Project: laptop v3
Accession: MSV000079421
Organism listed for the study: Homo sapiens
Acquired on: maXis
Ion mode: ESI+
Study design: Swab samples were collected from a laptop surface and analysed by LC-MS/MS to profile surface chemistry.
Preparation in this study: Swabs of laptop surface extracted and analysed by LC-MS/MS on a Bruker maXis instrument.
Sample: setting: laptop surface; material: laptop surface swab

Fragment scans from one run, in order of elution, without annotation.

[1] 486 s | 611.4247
#peak_mz,Relative intensity
168.105,0.9
200.954,1.0
255.096,1.1
313.218,1.0
317.204,0.9
359.178,2.2
367.839,1.1
378.742,0.9
400.314,1.0
411.358,1.3
591.883,1.0
597.998,1.0
602.042,0.9
604.372,1.0
607.924,1.0
608.456,1.3
608.745,5.3
608.960,1.0
609.088,3.1
609.421,6.1
609.764,2.0
611.423,100.0

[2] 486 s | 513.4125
#peak_mz,Relative intensity
109.066,3.7
141.906,3.7
149.121,2.8
218.113,2.8
225.260,3.3
235.137,3.7
243.030,2.6
247.127,2.6
259.122,3.1
285.135,2.8
367.389,2.6
401.266,3.1
412.331,2.6
444.961,2.8
447.283,2.8
457.344,2.6
481.739,2.8
500.347,2.8
510.343,2.8
511.340,3.5
511.398,17.3
513.413,100.0

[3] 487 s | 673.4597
#peak_mz,Relative intensity
226.953,6.4
261.121,4.4
261.145,4.9
265.959,4.4
317.170,16.2
342.182,3.8
347.217,4.2
415.212,4.8
417.226,20.1
418.219,7.6
419.233,4.7
517.398,7.2
518.391,4.1
519.412,4.4
613.464,5.9
661.177,4.4
670.495,15.6
670.660,5.5
670.981,3.8
671.457,14.5
671.932,5.2
673.463,100.0

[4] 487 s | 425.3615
#peak_mz,Relative intensity
105.067,3.6
107.087,3.7
109.062,3.5
133.099,5.3
142.123,2.0
143.088,2.1
147.890,2.6
157.101,5.3
159.124,2.4
163.112,2.0
165.133,2.0
171.120,2.1
173.131,2.2
175.113,3.3
177.131,4.8
187.108,2.4
199.776,2.3
235.248,2.8
322.325,2.1
364.696,2.2
411.364,4.4
425.361,100.0

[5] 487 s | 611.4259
#peak_mz,Relative intensity
359.185,0.6
608.451,1.8
608.750,1.1
609.085,2.1
609.420,1.2
609.456,1.4
609.749,0.9
609.908,0.6
611.425,100.0

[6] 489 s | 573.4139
#peak_mz,Relative intensity
226.965,3.3
315.159,5.0
317.173,100.0
318.177,31.8
319.184,4.5
571.410,5.9
573.414,35.0

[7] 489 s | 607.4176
#peak_mz,Relative intensity
128.053,3.4
167.068,4.8
184.895,3.4
195.066,3.6
197.123,3.8
200.961,3.4
265.967,3.5
267.157,4.8
271.157,3.4
274.153,3.5
371.256,3.7
468.318,3.4
495.294,21.9
496.304,5.3
549.349,3.5
583.477,3.3
591.391,4.1
604.436,4.3
604.703,3.5
605.436,8.0
607.417,100.0

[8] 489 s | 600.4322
#peak_mz,Relative intensity
173.152,54.6
185.137,25.1
210.853,17.3
214.155,25.7
289.241,18.4
317.173,58.1
318.169,21.4
343.221,31.6
345.204,100.0
346.179,18.4
346.215,21.6
365.139,20.3
370.273,17.8
371.241,21.6
427.301,23.0
487.326,30.3
535.400,16.8
543.381,40.6
597.434,26.8
598.430,20.5
598.891,29.2
600.437,56.2

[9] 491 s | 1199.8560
#peak_mz,Relative intensity
215.048,5.9
226.953,5.3
335.140,5.5
351.054,5.4
366.264,5.7
493.285,5.7
537.321,5.4
547.377,5.3
548.396,6.1
592.820,5.6
637.422,5.9
646.470,5.5
655.473,5.8
662.459,5.6
729.247,5.7
807.274,5.3
853.839,5.6
883.546,5.4
899.933,7.3
924.953,5.5
1197.813,11.4
1199.855,100.0

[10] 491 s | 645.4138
#peak_mz,Relative intensity
139.821,6.0
265.962,12.6
317.162,9.2
334.176,5.9
347.222,6.3
387.256,7.7
568.949,5.8
603.295,6.1
610.918,9.5
611.421,100.0
611.867,6.4
611.925,75.3
612.426,45.4
612.942,6.5
613.434,6.8
625.091,5.9
641.530,6.7
641.731,6.4
642.414,11.0
642.487,8.3
642.525,7.5
643.453,31.4

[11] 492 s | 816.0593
#peak_mz,Relative intensity
226.955,6.6
259.087,6.9
300.214,6.5
335.188,9.6
365.131,11.6
474.399,7.8
559.301,9.1
649.970,6.7
766.838,11.1
770.488,7.1
787.041,7.3
795.513,7.0
812.536,13.9
812.593,8.1
812.908,11.5
813.197,8.5
813.528,27.8
813.568,16.8
813.792,7.4
813.876,6.8
814.489,7.5
816.066,100.0

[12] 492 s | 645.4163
#peak_mz,Relative intensity
213.030,10.0
335.213,10.7
347.221,11.8
361.201,12.5
387.213,12.2
391.248,14.7
431.299,11.8
538.403,10.5
573.407,13.0
593.053,9.6
611.422,100.0
611.928,96.2
612.421,55.7
612.926,12.1
627.907,15.2
628.423,10.2
641.441,15.7
642.464,17.4
642.530,23.7
642.894,9.9
642.929,12.9
643.460,54.7

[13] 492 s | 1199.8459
#peak_mz,Relative intensity
154.019,15.1
156.867,12.6
175.112,17.7
243.020,12.3
280.157,12.3
293.179,12.8
319.126,12.8
385.263,13.3
423.219,13.8
519.334,14.6
532.389,12.8
536.402,13.1
554.177,14.6
584.407,12.3
690.909,12.3
735.497,14.4
810.567,13.6
928.545,12.3
1196.750,13.1
1197.785,15.6
1197.854,17.2
1199.853,100.0

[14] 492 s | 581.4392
#peak_mz,Relative intensity
111.972,10.1
124.087,9.7
125.060,9.1
152.080,10.7
158.095,8.9
171.125,9.9
203.134,8.6
208.087,9.3
233.114,13.5
237.163,12.7
294.143,10.3
297.200,9.1
307.183,9.1
309.120,11.5
314.154,8.9
315.668,8.9
339.223,8.6
343.190,8.7
457.203,10.3
579.425,25.4
579.903,10.5
581.438,100.0

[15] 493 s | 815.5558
#peak_mz,Relative intensity
72.947,3.2
365.129,3.4
447.232,3.2
471.343,4.1
573.401,3.0
706.172,3.0
743.485,3.1
747.506,3.4
764.753,2.8
766.834,2.9
780.873,3.1
806.367,3.3
811.582,3.6
812.556,4.5
812.607,5.6
812.847,3.2
813.014,4.1
813.524,6.5
813.591,7.9
813.850,4.6
814.027,5.8
815.566,100.0

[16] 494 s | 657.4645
#peak_mz,Relative intensity
185.886,13.3
186.078,11.5
211.098,17.0
261.143,19.7
271.170,12.3
377.248,16.6
385.230,11.7
399.217,24.6
400.205,11.7
401.228,72.7
402.226,25.5
404.254,14.8
405.222,29.0
409.279,11.9
417.233,17.9
469.356,20.9
474.292,12.5
553.374,13.5
654.459,16.6
655.420,19.3
655.460,24.2
657.469,100.0

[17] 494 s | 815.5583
#peak_mz,Relative intensity
226.947,5.0
305.137,3.4
466.919,3.7
471.341,3.4
473.350,3.8
561.406,3.2
573.415,7.0
679.466,3.2
784.026,3.3
795.549,4.2
798.208,3.3
811.521,3.2
811.560,3.9
812.040,4.0
812.194,3.9
812.244,3.7
812.559,6.0
813.220,3.9
813.561,7.8
813.806,3.3
814.006,5.8
815.563,100.0

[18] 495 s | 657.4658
#peak_mz,Relative intensity
184.885,13.0
185.116,12.7
195.001,13.2
211.095,17.3
233.081,18.9
279.164,12.5
305.130,12.7
315.151,12.7
317.173,18.7
397.727,13.4
399.210,18.5
401.230,100.0
402.229,25.2
403.250,17.5
405.257,12.7
469.347,17.3
484.365,13.7
654.433,12.7
655.452,28.3
655.515,20.9
655.950,32.1
657.466,96.4

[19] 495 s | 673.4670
#peak_mz,Relative intensity
184.103,4.4
226.948,4.5
233.168,4.3
246.274,4.7
275.124,4.4
317.173,7.4
322.752,4.9
347.212,6.5
399.202,4.5
401.002,5.5
415.208,9.0
417.220,25.8
418.232,11.5
419.231,7.1
429.297,7.8
537.392,6.3
583.749,4.2
647.771,4.9
651.126,4.2
670.528,5.1
671.505,22.9
673.464,100.0

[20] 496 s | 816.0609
#peak_mz,Relative intensity
108.084,2.7
158.967,2.9
169.045,2.6
209.838,2.8
474.362,3.3
530.332,2.8
661.443,4.8
754.024,3.0
778.516,3.2
779.835,2.8
784.495,2.9
794.009,3.4
802.909,2.8
813.553,11.2
813.800,4.1
813.854,4.6
814.001,4.4
814.055,3.5
814.194,4.1
814.238,4.5
814.319,3.1
816.062,100.0

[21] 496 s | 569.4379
#peak_mz,Relative intensity
125.100,4.9
131.079,5.7
147.117,4.6
149.067,4.8
149.099,8.5
167.109,5.8
177.110,5.0
196.769,4.8
227.963,4.8
251.750,5.2
259.160,8.3
269.839,4.9
315.159,35.5
316.166,4.6
317.129,6.5
317.174,100.0
350.884,5.3
401.182,4.6
566.042,4.6
566.409,6.2
567.408,27.1
569.439,72.1

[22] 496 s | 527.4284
#peak_mz,Relative intensity
100.957,7.3
107.003,7.6
109.099,7.5
129.993,6.8
175.160,6.3
190.065,7.5
225.159,7.3
245.155,8.1
247.089,6.3
249.028,6.8
275.162,10.7
276.161,6.3
277.339,6.5
329.342,6.8
349.693,6.5
355.365,7.2
466.400,6.7
470.350,7.5
483.334,8.5
524.860,6.8
525.412,21.8
527.427,100.0

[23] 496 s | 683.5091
#peak_mz,Relative intensity
69.072,17.7
122.036,14.6
159.085,19.2
197.981,14.4
301.180,17.2
317.168,15.8
317.221,15.5
401.205,18.0
401.234,57.2
403.248,27.1
433.322,14.4
457.327,16.9
459.336,14.4
595.735,14.6
641.059,18.0
648.461,15.2
658.000,20.8
662.543,19.7
679.428,15.2
681.474,19.4
681.558,35.2
683.506,100.0

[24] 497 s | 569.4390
#peak_mz,Relative intensity
120.082,5.7
136.080,7.2
158.962,12.0
187.149,5.8
226.954,14.7
255.154,6.3
296.149,6.3
307.124,8.2
313.155,5.5
313.199,16.1
315.159,5.5
316.981,7.0
317.172,46.3
345.168,6.1
367.153,6.5
412.375,6.2
506.088,5.6
512.374,5.6
512.434,5.7
567.417,18.4
567.891,5.8
569.439,100.0

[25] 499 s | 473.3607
#peak_mz,Relative intensity
111.852,10.2
198.990,8.9
202.031,7.5
222.122,9.4
306.685,5.6
405.250,6.2
463.784,8.9
470.035,14.7
470.372,7.2
471.341,15.6
471.494,7.2
473.359,100.0

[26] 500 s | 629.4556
#peak_mz,Relative intensity
115.110,29.7
173.154,61.7
185.129,34.7
189.153,20.3
233.178,24.3
243.179,21.3
289.229,26.0
311.216,33.3
345.208,31.7
346.210,38.7
377.245,22.0
429.284,23.0
453.533,21.0
467.289,21.3
515.350,24.7
517.451,19.7
609.074,37.7
616.926,19.7
626.430,48.0
626.498,23.0
626.924,22.3
627.468,100.0

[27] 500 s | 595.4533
#peak_mz,Relative intensity
135.075,6.8
141.085,7.4
158.969,7.8
211.098,7.2
211.127,6.8
213.111,7.2
226.952,7.2
249.150,7.8
251.126,7.4
265.964,8.4
271.236,6.9
307.204,8.0
354.312,7.2
437.267,6.8
437.375,7.1
457.313,7.7
457.344,7.4
489.179,6.8
592.432,10.2
593.428,22.1
593.916,12.2
595.453,100.0

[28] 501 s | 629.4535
#peak_mz,Relative intensity
158.963,23.7
173.153,33.5
174.156,16.2
185.133,24.2
231.195,21.5
261.138,21.7
311.213,18.8
369.259,19.1
375.228,17.5
377.231,16.6
430.283,20.4
485.334,17.1
487.332,19.3
494.408,18.2
563.420,23.3
609.402,20.8
618.394,16.4
625.914,19.5
626.437,39.0
627.475,100.0
627.892,26.8
627.928,19.3

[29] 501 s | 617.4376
#peak_mz,Relative intensity
98.036,6.7
135.082,6.7
158.962,7.3
197.984,7.0
205.047,10.1
221.077,6.6
240.959,9.7
242.952,6.7
299.154,7.6
331.144,8.8
331.177,11.7
333.168,22.2
335.174,10.1
363.215,13.3
384.354,7.3
391.309,7.3
573.470,9.1
591.742,6.7
615.406,20.6
615.451,26.3
615.506,9.8
617.440,100.0

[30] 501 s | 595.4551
#peak_mz,Relative intensity
91.057,23.8
123.082,24.8
156.084,28.5
249.112,26.6
263.123,24.3
271.160,22.9
272.141,22.4
299.144,22.4
310.315,22.9
313.198,60.7
313.239,24.3
317.183,21.5
328.234,25.2
390.358,22.4
399.316,22.9
401.265,24.8
411.358,22.4
438.324,25.2
553.401,24.8
570.702,24.3
593.415,100.0
593.950,23.4
